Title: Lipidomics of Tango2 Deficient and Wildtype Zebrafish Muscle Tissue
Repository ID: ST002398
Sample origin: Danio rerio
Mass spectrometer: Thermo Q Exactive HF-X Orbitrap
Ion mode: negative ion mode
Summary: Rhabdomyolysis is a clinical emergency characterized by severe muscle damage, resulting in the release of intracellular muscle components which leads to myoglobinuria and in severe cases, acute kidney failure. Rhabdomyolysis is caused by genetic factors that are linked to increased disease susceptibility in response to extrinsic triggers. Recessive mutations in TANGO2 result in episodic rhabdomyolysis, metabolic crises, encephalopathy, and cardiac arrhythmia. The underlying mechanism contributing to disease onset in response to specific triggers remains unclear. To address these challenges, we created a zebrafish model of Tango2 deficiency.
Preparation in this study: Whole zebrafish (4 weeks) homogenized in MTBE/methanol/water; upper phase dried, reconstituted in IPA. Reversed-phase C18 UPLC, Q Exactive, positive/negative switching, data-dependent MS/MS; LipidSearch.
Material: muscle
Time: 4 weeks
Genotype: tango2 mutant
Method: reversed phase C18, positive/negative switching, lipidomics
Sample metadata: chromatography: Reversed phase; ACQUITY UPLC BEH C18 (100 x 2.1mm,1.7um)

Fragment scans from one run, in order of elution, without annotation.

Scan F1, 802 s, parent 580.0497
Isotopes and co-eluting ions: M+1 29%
"m/z","Relative intensity"
"60.9462","13"
"110.1491","7"
"342.7194","6"
"367.0362","95"
"420.6550","7"
"471.0237","10"
"491.0467","18"
"511.0532","8"
"559.0381","19"
"560.0441","25"
"580.0502","1000"

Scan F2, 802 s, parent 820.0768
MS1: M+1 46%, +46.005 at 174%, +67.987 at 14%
"m/z","Relative intensity"
"60.9414","331"
"291.9712","154"
"301.7082","359"
"329.1133","191"
"702.7901","158"
"820.0782","1000"

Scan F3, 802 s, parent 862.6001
"m/z","Relative intensity"
"60.9423","421"
"60.9453","559"
"109.1028","275"
"213.0145","579"
"301.7051","1000"
"520.4011","331"
"703.0741","383"

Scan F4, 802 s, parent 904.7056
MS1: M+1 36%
"m/z","Relative intensity"
"74.1030","465"
"75.9878","400"
"128.8376","545"
"255.2341","785"
"287.0425","524"
"587.6097","440"
"703.0381","1000"
"734.1821","523"
"861.2033","491"

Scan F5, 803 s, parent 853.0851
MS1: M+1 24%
"m/z","Relative intensity"
"149.8751","150"
"213.0145","261"
"218.1411","812"
"853.0908","1000"

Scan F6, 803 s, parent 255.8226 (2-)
"m/z","Relative intensity"
"219.8456","1000"

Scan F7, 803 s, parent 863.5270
"m/z","Relative intensity"
"60.9423","886"
"125.8606","398"
"185.1425","575"
"213.0137","1000"
"701.4057","650"
"725.5916","537"

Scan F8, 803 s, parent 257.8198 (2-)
"m/z","Relative intensity"
"218.1035","20"
"219.8454","462"
"221.8424","1000"
"257.8191","22"

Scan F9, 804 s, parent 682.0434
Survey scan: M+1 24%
"m/z","Relative intensity"
"60.9439","71"
"134.9187","29"
"143.0108","201"
"213.0141","372"
"229.0096","71"
"239.0109","64"
"306.0805","34"
"453.0335","1000"
"650.0546","57"
"682.0444","483"

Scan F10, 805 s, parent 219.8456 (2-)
"m/z","Relative intensity"
"60.7597","6"
"129.8668","12"
"158.8850","6"
"159.8934","10"
"160.8417","81"
"184.8766","12"
"201.8351","27"
"201.8792","10"
"202.8884","15"
"215.9570","26"
"219.8455","1000"
"237.8560","6"

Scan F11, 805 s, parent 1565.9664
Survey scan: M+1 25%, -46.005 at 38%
"m/z","Relative intensity"
"119.5103","267"
"122.5641","346"
"134.5041","284"
"173.8424","341"
"428.2937","312"
"710.5341","364"
"710.6643","1000"
"1405.9816","394"

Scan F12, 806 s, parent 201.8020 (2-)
"m/z","Relative intensity"
"141.8674","20"
"159.8932","120"
"164.8357","1000"
"166.8327","330"
"201.8020","887"
"219.8460","29"

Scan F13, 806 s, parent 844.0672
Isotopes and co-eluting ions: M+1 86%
"m/z","Relative intensity"
"60.8943","141"
"60.8973","85"
"78.9582","133"
"215.1704","1000"
"242.9212","68"
"255.2336","95"
"274.0486","74"
"280.2742","77"
"305.9304","73"
"403.2849","66"
"844.0766","85"

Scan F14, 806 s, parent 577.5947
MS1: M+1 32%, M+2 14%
"m/z","Relative intensity"
"60.9446","52"
"70.0651","31"
"119.0747","31"
"152.0293","29"
"342.2361","31"
"401.9396","27"
"456.5390","31"
"575.5634","36"
"577.5948","1000"

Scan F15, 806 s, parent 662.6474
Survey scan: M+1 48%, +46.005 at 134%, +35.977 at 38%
"m/z","Relative intensity"
"50.8985","103"
"218.9097","580"
"251.2386","388"
"277.2545","170"
"281.1337","128"
"349.3482","329"
"366.3738","231"
"367.3597","193"
"392.3899","1000"
"399.2187","126"
"406.4054","231"
"408.3878","210"
"418.9087","137"
"662.6432","642"

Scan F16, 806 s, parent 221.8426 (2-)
"m/z","Relative intensity"
"99.9244","6"
"118.8988","10"
"121.0286","13"
"145.8985","7"
"154.9915","9"
"161.8935","7"
"162.8385","116"
"176.8367","56"
"177.0340","7"
"177.9126","5"
"184.8764","8"
"186.8724","7"
"200.9961","5"
"202.8859","9"
"203.8322","22"
"203.8752","5"
"204.8833","15"
"218.8902","6"
"218.9153","9"
"219.8459","12"
"221.8425","1000"
"239.8527","5"

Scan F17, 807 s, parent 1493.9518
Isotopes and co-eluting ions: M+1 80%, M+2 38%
"m/z","Relative intensity"
"152.9952","822"
"221.9846","140"
"277.2177","1000"
"279.2322","592"
"281.2469","206"
"287.8944","135"
"301.7050","322"
"413.2119","193"
"415.2246","170"
"552.7136","137"
"701.9373","219"
"722.2888","148"
"738.0127","159"
"1175.9043","207"

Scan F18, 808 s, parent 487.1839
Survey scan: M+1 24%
"m/z","Relative intensity"
"73.0398","813"
"75.1017","29"
"85.0398","76"
"173.0577","95"
"215.9216","298"
"215.9474","86"
"259.1069","1000"
"289.8173","33"
"426.9948","41"
"447.0062","36"
"475.0444","39"
"487.1841","653"

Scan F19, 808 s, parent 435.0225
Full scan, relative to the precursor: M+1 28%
"m/z","Relative intensity"
"195.0241","6"
"219.0671","12"
"219.0940","15"
"307.0000","6"
"327.0077","23"
"347.0114","22"
"374.9865","7"
"395.0008","10"
"415.0204","24"
"435.0234","1000"

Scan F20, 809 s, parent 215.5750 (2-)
"m/z","Relative intensity"
"60.7853","50"
"66.2005","27"
"100.3418","25"
"116.9952","40"
"122.8934","43"
"125.8725","1000"
"126.8807","80"
"128.9955","72"
"153.1280","51"
"157.8626","302"
"159.0427","62"
"159.4369","25"
"163.0273","26"
"164.9958","26"
"166.9924","124"
"170.8709","34"
"175.8536","25"
"182.8593","169"
"194.9875","195"
"195.0061","56"
"195.0628","24"
"197.1188","44"

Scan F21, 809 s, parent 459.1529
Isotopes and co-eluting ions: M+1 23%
"m/z","Relative intensity"
"219.0862","83"
"245.0908","1000"
"369.6849","22"
"459.1525","265"

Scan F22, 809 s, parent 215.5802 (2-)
"m/z","Relative intensity"
"61.9872","39"
"114.5634","29"
"116.9947","49"
"122.8933","43"
"125.8724","1000"
"126.8802","79"
"127.8692","53"
"128.9953","92"
"153.1282","53"
"157.8623","237"
"159.0421","65"
"164.9959","33"
"166.9921","132"
"167.0084","37"
"171.1025","45"
"175.0009","32"
"182.8598","177"
"186.7871","33"
"194.9872","206"
"195.0056","63"
"197.1179","38"
"219.0750","131"

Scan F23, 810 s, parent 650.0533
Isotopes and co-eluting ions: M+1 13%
"m/z","Relative intensity"
"60.9450","66"
"209.7626","28"
"213.0147","162"
"215.0171","26"
"239.2377","45"
"301.7087","56"
"387.0264","39"
"392.3907","181"
"435.0231","102"
"436.0263","99"
"461.1487","31"
"545.4145","32"
"602.6295","49"
"642.6193","39"
"650.0508","1000"

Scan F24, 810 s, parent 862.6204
"m/z","Relative intensity"
"60.9419","1000"
"91.9518","451"
"176.9383","358"
"213.0142","854"
"325.9798","380"
"449.3918","444"
"556.6587","476"
"677.2910","459"
"701.6364","515"
"701.7743","471"

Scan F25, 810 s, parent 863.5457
"m/z","Relative intensity"
"60.9492","1000"
"71.9323","292"
"213.0146","701"
"382.9611","313"
"651.0018","288"
"708.6049","743"

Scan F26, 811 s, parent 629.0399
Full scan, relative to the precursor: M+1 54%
"m/z","Relative intensity"
"163.0482","14"
"299.1876","12"
"318.1377","11"
"345.2405","11"
"521.0184","16"
"609.0304","20"
"629.0397","1000"

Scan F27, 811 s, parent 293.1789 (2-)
"m/z","Relative intensity"
"50.5219","10"
"50.5247","11"
"57.9935","10"
"59.0729","10"
"60.9438","27"
"92.9947","13"
"96.9592","479"
"102.1034","14"
"116.6070","11"
"125.5169","11"
"144.4877","11"
"162.8388","19"
"193.1597","29"
"216.9895","13"
"233.0045","17"
"242.9859","15"
"244.9834","27"
"249.1870","10"
"252.9861","56"
"264.9897","16"
"272.9977","68"
"293.1798","1000"

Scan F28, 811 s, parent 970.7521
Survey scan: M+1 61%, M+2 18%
"m/z","Relative intensity"
"118.9301","73"
"127.8446","75"
"207.9382","75"
"228.9549","70"
"255.2341","176"
"281.2495","1000"
"301.7022","255"
"324.6755","74"
"421.4052","253"
"529.6063","87"
"564.0105","80"
"668.2996","77"
"701.6722","128"

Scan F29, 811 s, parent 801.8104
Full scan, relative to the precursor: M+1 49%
"m/z","Relative intensity"
"59.9219","84"
"60.9423","201"
"60.9457","157"
"78.9578","75"
"79.0312","91"
"301.7056","279"
"325.2248","100"
"701.8324","119"
"801.8082","1000"

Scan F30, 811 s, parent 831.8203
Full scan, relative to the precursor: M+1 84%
"m/z","Relative intensity"
"60.9389","325"
"60.9422","222"
"281.2490","165"
"646.8297","158"
"701.8115","237"
"813.8015","173"
"831.8254","1000"

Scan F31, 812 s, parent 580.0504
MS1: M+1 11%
"m/z","Relative intensity"
"60.9450","16"
"69.9770","6"
"76.0734","6"
"120.9050","6"
"272.1592","6"
"347.0321","7"
"367.0358","79"
"491.0466","15"
"559.0353","17"
"560.0444","22"
"570.5819","9"
"580.0505","1000"

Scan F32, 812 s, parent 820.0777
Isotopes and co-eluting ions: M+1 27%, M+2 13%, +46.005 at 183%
"m/z","Relative intensity"
"60.9434","240"
"89.0600","122"
"201.9805","147"
"332.0089","137"
"702.4487","142"
"703.3514","292"
"820.0796","1000"

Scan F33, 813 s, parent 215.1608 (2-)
"m/z","Relative intensity"
"60.5873","60"
"61.9871","50"
"78.9181","54"
"122.8939","68"
"125.8724","1000"
"126.8805","88"
"127.8697","53"
"128.9948","198"
"149.0014","76"
"153.1279","126"
"157.8622","302"
"159.0423","117"
"164.9959","62"
"166.9921","380"
"167.0082","77"
"175.0008","56"
"182.8590","537"
"186.9990","53"
"194.9872","568"
"195.0062","115"
"197.1185","91"
"219.0831","236"

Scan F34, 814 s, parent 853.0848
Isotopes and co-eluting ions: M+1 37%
"m/z","Relative intensity"
"93.9653","154"
"218.0945","347"
"218.1200","511"
"240.7572","161"
"853.0870","1000"

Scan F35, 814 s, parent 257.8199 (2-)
"m/z","Relative intensity"
"219.8455","452"
"221.8424","1000"
"257.8195","23"

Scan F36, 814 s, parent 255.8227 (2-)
"m/z","Relative intensity"
"217.8496","21"
"219.8455","1000"

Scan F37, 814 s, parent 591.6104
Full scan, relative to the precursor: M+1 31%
"m/z","Relative intensity"
"60.9083","118"
"74.0678","55"
"215.1180","747"
"402.3819","50"
"591.6113","1000"

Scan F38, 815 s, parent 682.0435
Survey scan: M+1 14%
"m/z","Relative intensity"
"59.9054","31"
"62.9478","33"
"92.9948","38"
"143.0109","234"
"150.9320","31"
"213.0150","329"
"218.9807","92"
"229.0104","54"
"378.1013","35"
"453.0337","1000"
"488.5911","31"
"650.0533","85"
"682.0432","458"

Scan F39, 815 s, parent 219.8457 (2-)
"m/z","Relative intensity"
"129.8659","6"
"160.8417","73"
"184.8758","15"
"201.8347","25"
"201.8793","9"
"202.8862","14"
"219.8455","1000"
"237.8556","5"

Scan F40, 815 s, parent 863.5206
"m/z","Relative intensity"
"116.0424","99"
"213.0150","259"
"215.9546","1000"
"289.7030","108"
"435.0265","106"
"508.7665","103"
"546.2589","95"

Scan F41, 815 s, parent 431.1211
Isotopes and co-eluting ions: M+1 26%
"m/z","Relative intensity"
"57.0083","37"
"60.9487","86"
"143.0501","64"
"171.0560","58"
"173.0581","460"
"199.0378","679"
"231.0090","38"
"231.0752","1000"
"350.9848","56"
"370.9921","74"
"390.9950","131"
"411.0029","134"

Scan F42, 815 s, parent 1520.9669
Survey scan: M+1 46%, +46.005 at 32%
"m/z","Relative intensity"
"152.9953","859"
"154.3979","384"
"164.2004","443"
"164.4257","347"
"198.1705","360"
"277.2159","905"
"279.2327","504"
"301.6543","1000"
"344.8696","369"
"388.4226","421"
"405.1134","400"
"413.2071","488"
"619.9639","387"
"687.7353","434"
"709.8233","832"
"1174.6876","410"

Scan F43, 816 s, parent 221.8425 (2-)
"m/z","Relative intensity"
"60.9422","7"
"99.9247","9"
"115.9197","5"
"118.8990","11"
"121.0286","9"
"141.8675","9"
"154.9917","8"
"162.8387","92"
"176.8368","57"
"177.0353","6"
"177.9124","5"
"186.8730","10"
"202.8869","9"
"203.8318","12"
"203.8754","5"
"204.8834","14"
"219.8457","8"
"221.8425","1000"
"239.8528","5"

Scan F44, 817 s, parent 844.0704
"m/z","Relative intensity"
"74.9049","600"
"83.1035","571"
"224.1215","622"
"238.8940","530"
"281.2515","718"
"703.8820","712"
"844.0626","1000"

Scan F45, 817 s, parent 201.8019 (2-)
"m/z","Relative intensity"
"141.8674","21"
"159.8931","76"
"164.8356","1000"
"166.8327","312"
"201.8019","837"
"219.8455","27"

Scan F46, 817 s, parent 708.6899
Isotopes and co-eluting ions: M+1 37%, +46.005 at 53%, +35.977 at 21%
"m/z","Relative intensity"
"60.9509","1000"
"240.9909","359"
"281.2490","900"
"340.7597","336"
"394.4059","427"
"395.3917","610"
"436.4167","623"
"438.4317","921"
"450.4280","710"
"663.7357","411"
"708.6843","601"

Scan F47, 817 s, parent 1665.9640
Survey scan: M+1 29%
"m/z","Relative intensity"
"211.3480","317"
"307.5399","323"
"623.2888","341"
"712.4863","1000"

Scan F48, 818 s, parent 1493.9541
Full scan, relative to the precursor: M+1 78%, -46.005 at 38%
"m/z","Relative intensity"
"152.9956","986"
"277.2184","1000"
"279.2331","738"
"281.2485","168"
"301.7181","268"
"413.2069","266"
"415.2219","119"
"709.4512","162"
"709.6737","131"
"775.8518","151"

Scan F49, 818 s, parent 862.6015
"m/z","Relative intensity"
"60.9159","417"
"141.8871","477"
"186.0966","543"
"213.0145","1000"
"244.0630","547"
"391.4715","517"
"565.2720","553"
"716.8835","485"

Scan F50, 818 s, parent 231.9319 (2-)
"m/z","Relative intensity"
"60.9493","63"
"84.9377","241"
"85.9456","94"
"99.9249","909"
"100.9325","339"
"113.9408","142"
"115.9199","547"
"116.9278","499"
"127.8696","183"
"128.9286","52"
"129.9357","308"
"141.9354","69"
"142.9436","326"
"143.9512","452"
"144.9226","258"
"147.9463","134"
"157.9306","113"
"160.0459","52"
"175.9415","1000"
"186.9340","517"
"187.9418","666"
"218.9240","118"

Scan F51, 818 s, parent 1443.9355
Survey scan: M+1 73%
"m/z","Relative intensity"
"151.8261","94"
"152.9956","597"
"162.1715","91"
"253.2536","100"
"277.2176","1000"
"279.2327","577"
"281.2468","163"
"388.1342","114"
"413.2109","310"
"415.2274","159"
"601.7916","102"
"630.1636","112"
"708.8313","258"
"1235.7415","129"
"1408.0946","131"

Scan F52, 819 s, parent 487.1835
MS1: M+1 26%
"m/z","Relative intensity"
"50.0190","30"
"73.0398","655"
"74.0913","36"
"85.0397","56"
"162.8386","35"
"173.0573","59"
"195.9424","32"
"259.1069","1000"
"301.1210","48"
"487.1841","619"

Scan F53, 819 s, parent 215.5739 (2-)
"m/z","Relative intensity"
"51.4393","30"
"53.9684","31"
"56.3681","32"
"59.0126","30"
"60.7823","51"
"60.7855","75"
"61.9874","58"
"116.9951","41"
"125.8725","1000"
"126.8801","66"
"128.9953","118"
"133.6406","30"
"153.1277","59"
"157.8627","286"
"159.0415","79"
"166.9923","153"
"169.1593","31"
"182.8585","174"
"194.9881","286"
"195.0069","73"
"197.1179","78"

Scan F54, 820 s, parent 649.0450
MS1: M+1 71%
"m/z","Relative intensity"
"58.0415","10"
"60.9474","23"
"68.0065","11"
"71.9336","12"
"102.9538","9"
"213.0146","32"
"301.7090","35"
"317.9168","11"
"329.9214","11"
"347.0146","23"
"367.0168","15"
"387.0253","21"
"435.0232","220"
"475.8125","11"
"521.0234","14"
"580.0536","20"
"629.0369","32"
"649.0465","1000"

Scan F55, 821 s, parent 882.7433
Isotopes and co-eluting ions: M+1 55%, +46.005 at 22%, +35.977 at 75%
"m/z","Relative intensity"
"64.9085","248"
"71.0128","443"
"78.9583","323"
"79.8848","251"
"89.0237","919"
"89.0880","285"
"101.0233","490"
"119.0345","389"
"281.2503","1000"
"372.9295","263"
"421.4071","351"
"657.5325","371"
"702.2211","385"

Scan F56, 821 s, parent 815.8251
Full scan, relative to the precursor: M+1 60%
"m/z","Relative intensity"
"60.9389","311"
"60.9418","279"
"63.0772","182"
"297.3131","165"
"435.1521","178"
"572.4754","176"
"595.2542","183"
"702.2043","210"
"815.8245","1000"

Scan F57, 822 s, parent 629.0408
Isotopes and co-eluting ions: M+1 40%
"m/z","Relative intensity"
"60.9425","10"
"60.9455","16"
"129.9464","7"
"301.7082","19"
"346.8030","8"
"347.0100","9"
"416.0288","14"
"421.0911","8"
"481.0056","11"
"501.0183","12"
"521.0250","11"
"569.0169","9"
"609.0339","25"
"629.0396","1000"

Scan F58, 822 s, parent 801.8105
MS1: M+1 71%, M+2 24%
"m/z","Relative intensity"
"55.9617","208"
"219.0012","719"
"317.9733","219"
"801.8086","1000"

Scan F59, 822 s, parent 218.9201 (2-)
"m/z","Relative intensity"
"60.9441","215"
"61.9873","188"
"63.9559","82"
"102.3927","94"
"132.9899","124"
"154.9916","191"
"158.8920","91"
"160.8418","1000"
"166.8658","95"
"170.9868","307"
"172.8831","94"
"174.9894","846"
"175.0375","137"
"178.9926","457"
"179.0080","86"
"184.8767","214"
"190.9920","308"
"198.9818","465"
"199.0005","524"
"201.8343","379"
"201.8792","216"
"202.8859","182"

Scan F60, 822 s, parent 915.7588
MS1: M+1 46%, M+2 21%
"m/z","Relative intensity"
"78.9580","1000"
"168.0428","963"
"201.0194","226"
"276.1233","253"
"326.3909","247"
"710.9233","913"
"855.7362","317"
"871.6949","276"

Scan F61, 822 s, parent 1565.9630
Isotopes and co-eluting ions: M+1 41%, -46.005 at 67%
"m/z","Relative intensity"
"110.8357","335"
"122.4867","297"
"140.7823","304"
"162.3738","335"
"198.1180","319"
"381.4778","305"
"471.9114","338"
"711.0372","1000"
"777.9636","357"

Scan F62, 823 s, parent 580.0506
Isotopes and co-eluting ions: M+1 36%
"m/z","Relative intensity"
"60.9425","11"
"60.9461","14"
"367.0348","94"
"419.0149","7"
"452.0150","7"
"491.0435","17"
"540.0321","7"
"559.0339","21"
"560.0471","19"
"580.0500","1000"

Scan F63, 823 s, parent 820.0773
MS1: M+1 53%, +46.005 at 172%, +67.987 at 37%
"m/z","Relative intensity"
"91.9639","91"
"159.0578","103"
"219.0857","234"
"219.1100","205"
"643.0314","101"
"820.0777","1000"
